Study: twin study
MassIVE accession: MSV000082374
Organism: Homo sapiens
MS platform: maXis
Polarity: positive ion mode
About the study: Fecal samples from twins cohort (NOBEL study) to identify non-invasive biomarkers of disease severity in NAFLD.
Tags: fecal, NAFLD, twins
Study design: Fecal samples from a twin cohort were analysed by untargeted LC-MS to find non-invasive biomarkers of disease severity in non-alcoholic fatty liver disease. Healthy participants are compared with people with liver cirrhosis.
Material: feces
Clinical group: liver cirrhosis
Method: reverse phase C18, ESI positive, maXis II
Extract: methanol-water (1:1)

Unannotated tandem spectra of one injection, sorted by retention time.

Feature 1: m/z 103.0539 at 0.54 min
| m/z | rel. int. |
|---|---|
| 95.0518 | 6 |
| 103.0544 | 100 |

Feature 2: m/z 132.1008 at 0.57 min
| m/z | rel. int. |
|---|---|
| 86.0962 | 100 |
| 115.9646 | 4 |
| 116.0695 | 17 |
| 132.1026 | 49 |

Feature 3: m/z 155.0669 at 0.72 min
| m/z | rel. int. |
|---|---|
| 95.0843 | 63 |
| 113.9579 | 97 |
| 115.0332 | 86 |
| 122.0100 | 77 |
| 130.0850 | 51 |
| 131.9720 | 69 |
| 137.0428 | 74 |
| 138.0461 | 69 |
| 141.0587 | 100 |
| 142.9914 | 60 |
| 147.9996 | 74 |
| 155.0631 | 51 |

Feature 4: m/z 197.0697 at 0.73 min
| m/z | rel. int. |
|---|---|
| 97.0611 | 19 |
| 98.0718 | 27 |
| 100.1126 | 28 |
| 109.0417 | 20 |
| 115.0289 | 90 |
| 123.1027 | 39 |
| 128.0879 | 23 |
| 129.9549 | 26 |
| 134.0567 | 19 |
| 140.0424 | 100 |
| 140.0625 | 30 |
| 141.0336 | 28 |
| 143.1163 | 17 |
| 147.0322 | 32 |
| 153.0460 | 24 |
| 158.0983 | 30 |
| 169.0826 | 18 |
| 182.0401 | 32 |

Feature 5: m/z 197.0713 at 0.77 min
| m/z | rel. int. |
|---|---|
| 84.0778 | 38 |
| 98.0147 | 29 |
| 106.0275 | 50 |
| 107.0229 | 32 |
| 111.0584 | 29 |
| 113.0821 | 24 |
| 115.0318 | 81 |
| 128.0325 | 28 |
| 133.0875 | 22 |
| 140.0443 | 100 |
| 150.0906 | 32 |
| 152.0995 | 26 |
| 156.0537 | 56 |
| 159.0314 | 23 |
| 175.0282 | 23 |
| 179.0816 | 39 |
| 183.0675 | 21 |
| 193.0381 | 22 |

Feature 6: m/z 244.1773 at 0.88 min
| m/z | rel. int. |
|---|---|
| 84.0830 | 6 |
| 87.1202 | 11 |
| 113.0817 | 50 |
| 115.0509 | 6 |
| 123.0963 | 9 |
| 128.0788 | 7 |
| 130.1049 | 13 |
| 146.9746 | 9 |
| 147.0769 | 7 |
| 161.9601 | 9 |
| 185.1399 | 4 |
| 194.0985 | 9 |
| 196.0199 | 9 |
| 198.1382 | 16 |
| 211.0353 | 4 |
| 213.9810 | 8 |
| 214.0466 | 6 |
| 244.1764 | 100 |

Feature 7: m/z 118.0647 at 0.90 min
| m/z | rel. int. |
|---|---|
| 90.0408 | 5 |
| 91.0527 | 9 |
| 118.0627 | 100 |

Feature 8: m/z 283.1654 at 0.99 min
| m/z | rel. int. |
|---|---|
| 83.0586 | 24 |
| 97.0605 | 10 |
| 101.0709 | 9 |
| 102.0720 | 10 |
| 118.0866 | 38 |
| 126.0541 | 9 |
| 137.1097 | 10 |
| 145.0779 | 12 |
| 154.1257 | 10 |
| 165.0547 | 34 |
| 165.1046 | 12 |
| 166.0949 | 13 |
| 178.1117 | 9 |
| 181.0625 | 15 |
| 183.1129 | 28 |
| 215.0803 | 10 |
| 264.1304 | 19 |
| 283.1638 | 100 |

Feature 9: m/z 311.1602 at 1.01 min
| m/z | rel. int. |
|---|---|
| 101.0609 | 33 |
| 111.0525 | 55 |
| 112.0579 | 10 |
| 122.0930 | 12 |
| 150.0522 | 9 |
| 168.0588 | 14 |
| 178.1092 | 10 |
| 178.1389 | 11 |
| 196.1086 | 10 |
| 212.1182 | 12 |
| 224.1131 | 12 |
| 230.0181 | 10 |
| 231.0297 | 12 |
| 244.0333 | 10 |
| 279.0808 | 12 |
| 293.1329 | 13 |
| 294.1344 | 24 |
| 311.1616 | 100 |

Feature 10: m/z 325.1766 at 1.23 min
| m/z | rel. int. |
|---|---|
| 101.0566 | 8 |
| 124.0570 | 3 |
| 125.0729 | 4 |
| 158.0935 | 4 |
| 162.1153 | 3 |
| 165.0738 | 4 |
| 214.0765 | 3 |
| 218.1339 | 4 |
| 225.1246 | 11 |
| 263.1093 | 3 |
| 269.0295 | 5 |
| 279.1221 | 3 |
| 306.1111 | 3 |
| 310.1392 | 4 |
| 310.1708 | 4 |
| 314.7009 | 4 |
| 323.1707 | 7 |
| 325.1754 | 100 |

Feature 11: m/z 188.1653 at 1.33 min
| m/z | rel. int. |
|---|---|
| 86.0949 | 5 |
| 100.0765 | 9 |
| 101.0587 | 19 |
| 103.0415 | 7 |
| 107.0627 | 5 |
| 110.0686 | 7 |
| 113.9648 | 10 |
| 114.0904 | 6 |
| 116.9525 | 5 |
| 128.0487 | 7 |
| 133.1083 | 7 |
| 138.0411 | 8 |
| 146.9569 | 6 |
| 155.0330 | 5 |
| 170.0568 | 6 |
| 171.1010 | 5 |
| 173.0795 | 8 |
| 188.1641 | 100 |

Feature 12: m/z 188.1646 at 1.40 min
| m/z | rel. int. |
|---|---|
| 84.9602 | 7 |
| 100.0721 | 13 |
| 101.0559 | 6 |
| 117.0670 | 10 |
| 125.9846 | 10 |
| 130.1067 | 8 |
| 141.1180 | 4 |
| 141.9652 | 13 |
| 146.0983 | 8 |
| 151.0268 | 5 |
| 152.1348 | 11 |
| 154.9179 | 7 |
| 155.0691 | 13 |
| 170.0639 | 10 |
| 171.0431 | 6 |
| 174.0921 | 9 |
| 188.1655 | 100 |

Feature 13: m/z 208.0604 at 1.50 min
| m/z | rel. int. |
|---|---|
| 96.0419 | 7 |
| 116.0522 | 7 |
| 121.0581 | 8 |
| 125.0211 | 9 |
| 126.9560 | 7 |
| 130.0820 | 6 |
| 134.0579 | 11 |
| 135.0533 | 6 |
| 145.0418 | 7 |
| 154.0355 | 9 |
| 162.0531 | 100 |
| 163.0527 | 10 |
| 163.1082 | 9 |
| 167.0866 | 19 |
| 168.0625 | 7 |
| 174.1326 | 10 |
| 190.0459 | 29 |
| 195.0732 | 11 |

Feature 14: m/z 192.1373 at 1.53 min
| m/z | rel. int. |
|---|---|
| 87.0368 | 8 |
| 103.0511 | 11 |
| 105.0361 | 10 |
| 105.0688 | 47 |
| 133.0991 | 9 |
| 147.0132 | 11 |
| 154.9960 | 14 |
| 162.0641 | 12 |
| 164.0684 | 11 |
| 165.0070 | 13 |
| 178.0173 | 5 |
| 178.0839 | 7 |
| 184.0929 | 10 |
| 192.1380 | 100 |

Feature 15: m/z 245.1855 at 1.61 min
| m/z | rel. int. |
|---|---|
| 86.0778 | 14 |
| 86.0945 | 100 |
| 87.1012 | 10 |
| 101.0573 | 10 |
| 117.1144 | 8 |
| 123.0420 | 12 |
| 129.1143 | 20 |
| 157.0175 | 13 |
| 173.1106 | 15 |
| 182.1518 | 11 |
| 204.0916 | 10 |
| 204.9384 | 8 |
| 208.0968 | 17 |
| 209.1795 | 12 |
| 214.0929 | 14 |
| 229.1122 | 9 |
| 235.0439 | 9 |
| 245.1871 | 95 |

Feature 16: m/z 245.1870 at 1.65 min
| m/z | rel. int. |
|---|---|
| 84.0835 | 22 |
| 86.0973 | 43 |
| 97.9961 | 9 |
| 119.0409 | 13 |
| 130.0828 | 9 |
| 133.1066 | 8 |
| 147.1112 | 51 |
| 175.0875 | 9 |
| 182.1608 | 13 |
| 186.9595 | 9 |
| 192.0581 | 13 |
| 198.1341 | 15 |
| 204.1082 | 7 |
| 210.0539 | 8 |
| 215.1007 | 10 |
| 217.0380 | 6 |
| 241.0431 | 11 |
| 245.1875 | 100 |

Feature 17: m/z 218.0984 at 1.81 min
| m/z | rel. int. |
|---|---|
| 86.0192 | 5 |
| 104.0295 | 12 |
| 105.0769 | 8 |
| 113.0359 | 67 |
| 122.0395 | 100 |
| 124.9890 | 5 |
| 143.0010 | 5 |
| 145.0793 | 5 |
| 160.0490 | 5 |
| 161.0654 | 69 |
| 170.0706 | 58 |
| 171.0342 | 8 |
| 171.0720 | 8 |
| 179.0285 | 8 |
| 189.0443 | 25 |
| 190.0554 | 6 |
| 195.0632 | 9 |
| 207.0534 | 33 |

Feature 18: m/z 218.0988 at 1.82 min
| m/z | rel. int. |
|---|---|
| 84.9635 | 6 |
| 95.0262 | 6 |
| 97.0640 | 9 |
| 104.0309 | 14 |
| 113.0358 | 96 |
| 121.0601 | 6 |
| 122.0410 | 100 |
| 124.9965 | 7 |
| 152.0604 | 7 |
| 153.0223 | 8 |
| 161.0091 | 8 |
| 161.0660 | 50 |
| 170.0683 | 96 |
| 171.0317 | 9 |
| 189.0459 | 16 |
| 207.0525 | 31 |
| 210.0776 | 7 |
| 218.1027 | 14 |

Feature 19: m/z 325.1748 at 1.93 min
| m/z | rel. int. |
|---|---|
| 82.0552 | 9 |
| 107.0781 | 9 |
| 110.0704 | 17 |
| 116.0626 | 14 |
| 135.0890 | 9 |
| 175.1199 | 12 |
| 189.1001 | 13 |
| 195.0973 | 10 |
| 199.0764 | 12 |
| 207.1085 | 43 |
| 208.1202 | 13 |
| 225.0952 | 9 |
| 233.1240 | 9 |
| 251.0735 | 10 |
| 262.0638 | 9 |
| 271.1078 | 9 |
| 293.1923 | 10 |
| 325.1792 | 100 |

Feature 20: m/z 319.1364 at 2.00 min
| m/z | rel. int. |
|---|---|
| 90.9500 | 13 |
| 113.1059 | 14 |
| 127.0368 | 16 |
| 128.0666 | 9 |
| 181.0633 | 12 |
| 187.1105 | 11 |
| 201.0958 | 10 |
| 204.9945 | 10 |
| 206.0188 | 9 |
| 212.0757 | 12 |
| 233.1314 | 12 |
| 235.0068 | 9 |
| 255.0982 | 9 |
| 265.0713 | 10 |
| 273.1019 | 13 |
| 276.1287 | 10 |
| 302.1238 | 9 |
| 319.1353 | 100 |

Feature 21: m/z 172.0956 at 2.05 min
| m/z | rel. int. |
|---|---|
| 83.0826 | 7 |
| 108.0821 | 7 |
| 126.0902 | 55 |
| 128.1115 | 7 |
| 131.9950 | 8 |
| 148.0189 | 7 |
| 155.1560 | 9 |
| 172.0980 | 100 |

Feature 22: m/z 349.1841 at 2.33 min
| m/z | rel. int. |
|---|---|
| 84.0809 | 5 |
| 86.0951 | 10 |
| 116.0671 | 6 |
| 133.0709 | 7 |
| 152.0248 | 4 |
| 170.0838 | 3 |
| 180.0610 | 3 |
| 182.1007 | 4 |
| 186.0272 | 4 |
| 198.0606 | 6 |
| 221.1274 | 4 |
| 239.1358 | 4 |
| 301.1237 | 4 |
| 304.1128 | 4 |
| 331.1110 | 7 |
| 347.1227 | 4 |
| 347.1682 | 7 |
| 349.1836 | 100 |

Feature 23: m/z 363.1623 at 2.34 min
| m/z | rel. int. |
|---|---|
| 86.0959 | 6 |
| 96.0456 | 5 |
| 115.0872 | 6 |
| 128.0685 | 4 |
| 153.1063 | 4 |
| 189.0848 | 4 |
| 190.0847 | 5 |
| 193.1121 | 4 |
| 218.0797 | 5 |
| 221.1304 | 4 |
| 269.1541 | 4 |
| 277.0922 | 4 |
| 286.1131 | 4 |
| 305.1595 | 10 |
| 322.1300 | 5 |
| 361.1725 | 6 |
| 361.2249 | 7 |
| 363.1648 | 100 |

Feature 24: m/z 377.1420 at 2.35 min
| m/z | rel. int. |
|---|---|
| 84.0799 | 11 |
| 130.0873 | 9 |
| 146.0906 | 15 |
| 147.0913 | 9 |
| 154.0725 | 9 |
| 155.0795 | 11 |
| 176.0853 | 9 |
| 181.0860 | 12 |
| 184.0985 | 12 |
| 187.0833 | 15 |
| 203.1131 | 11 |
| 208.0865 | 11 |
| 210.0741 | 18 |
| 226.1417 | 9 |
| 231.1105 | 9 |
| 274.1213 | 13 |
| 375.1873 | 21 |
| 377.1399 | 100 |

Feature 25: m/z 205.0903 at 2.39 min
| m/z | rel. int. |
|---|---|
| 82.9768 | 1 |
| 100.9904 | 5 |
| 107.0240 | 1 |
| 126.0441 | 3 |
| 127.0285 | 1 |
| 130.0291 | 2 |
| 137.0786 | 1 |
| 139.0498 | 4 |
| 140.0584 | 1 |
| 144.9981 | 1 |
| 145.0128 | 2 |
| 161.0636 | 6 |
| 163.0234 | 3 |
| 181.0379 | 5 |
| 183.0765 | 10 |
| 183.1123 | 2 |
| 187.1069 | 2 |
| 205.0902 | 100 |

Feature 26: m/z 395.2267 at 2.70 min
| m/z | rel. int. |
|---|---|
| 80.0558 | 22 |
| 83.0854 | 15 |
| 87.1020 | 14 |
| 89.0580 | 100 |
| 124.0748 | 12 |
| 133.0670 | 13 |
| 133.0868 | 62 |
| 144.0772 | 36 |
| 155.0988 | 14 |
| 166.0895 | 34 |
| 167.0894 | 10 |
| 168.1028 | 15 |
| 177.1064 | 10 |
| 180.1017 | 54 |
| 182.0815 | 12 |
| 223.1440 | 11 |
| 347.1844 | 11 |
| 393.1819 | 17 |

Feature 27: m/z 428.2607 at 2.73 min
| m/z | rel. int. |
|---|---|
| 80.0526 | 32 |
| 89.0616 | 64 |
| 101.0586 | 32 |
| 110.0721 | 22 |
| 120.0696 | 33 |
| 124.0797 | 74 |
| 128.0617 | 21 |
| 133.0835 | 100 |
| 170.0949 | 23 |
| 173.0821 | 23 |
| 177.1084 | 31 |
| 215.1378 | 22 |
| 267.1308 | 27 |
| 328.6669 | 23 |
| 410.1445 | 24 |
| 425.7279 | 24 |
| 426.2271 | 41 |
| 426.2701 | 29 |

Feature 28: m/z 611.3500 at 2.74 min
| m/z | rel. int. |
|---|---|
| 89.0588 | 88 |
| 111.0419 | 34 |
| 124.0749 | 20 |
| 133.0847 | 65 |
| 166.0855 | 39 |
| 175.0946 | 20 |
| 177.1101 | 44 |
| 199.0966 | 22 |
| 271.1425 | 22 |
| 272.1502 | 18 |
| 345.1808 | 100 |
| 346.1862 | 32 |
| 470.2631 | 46 |
| 484.2415 | 18 |
| 486.2606 | 23 |
| 608.3141 | 54 |
| 608.8046 | 18 |
| 609.3094 | 24 |

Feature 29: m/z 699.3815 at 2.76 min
| m/z | rel. int. |
|---|---|
| 87.0415 | 9 |
| 89.0587 | 47 |
| 95.0486 | 7 |
| 133.0847 | 42 |
| 134.0900 | 6 |
| 155.0680 | 6 |
| 175.0945 | 8 |
| 177.1115 | 23 |
| 251.0834 | 8 |
| 305.1552 | 7 |
| 327.2007 | 8 |
| 349.1777 | 6 |
| 419.2330 | 7 |
| 481.2641 | 10 |
| 696.3676 | 68 |
| 696.8727 | 28 |
| 697.3615 | 15 |
| 699.3784 | 100 |

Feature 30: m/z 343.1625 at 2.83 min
| m/z | rel. int. |
|---|---|
| 93.0680 | 4 |
| 108.0821 | 6 |
| 126.0915 | 6 |
| 130.0688 | 4 |
| 160.1328 | 6 |
| 171.1073 | 4 |
| 191.1632 | 5 |
| 207.1475 | 4 |
| 213.1125 | 4 |
| 226.0418 | 4 |
| 267.0694 | 4 |
| 277.1693 | 5 |
| 315.1562 | 5 |
| 316.1721 | 5 |
| 341.1468 | 5 |
| 341.1847 | 4 |
| 341.2813 | 7 |
| 343.1642 | 100 |
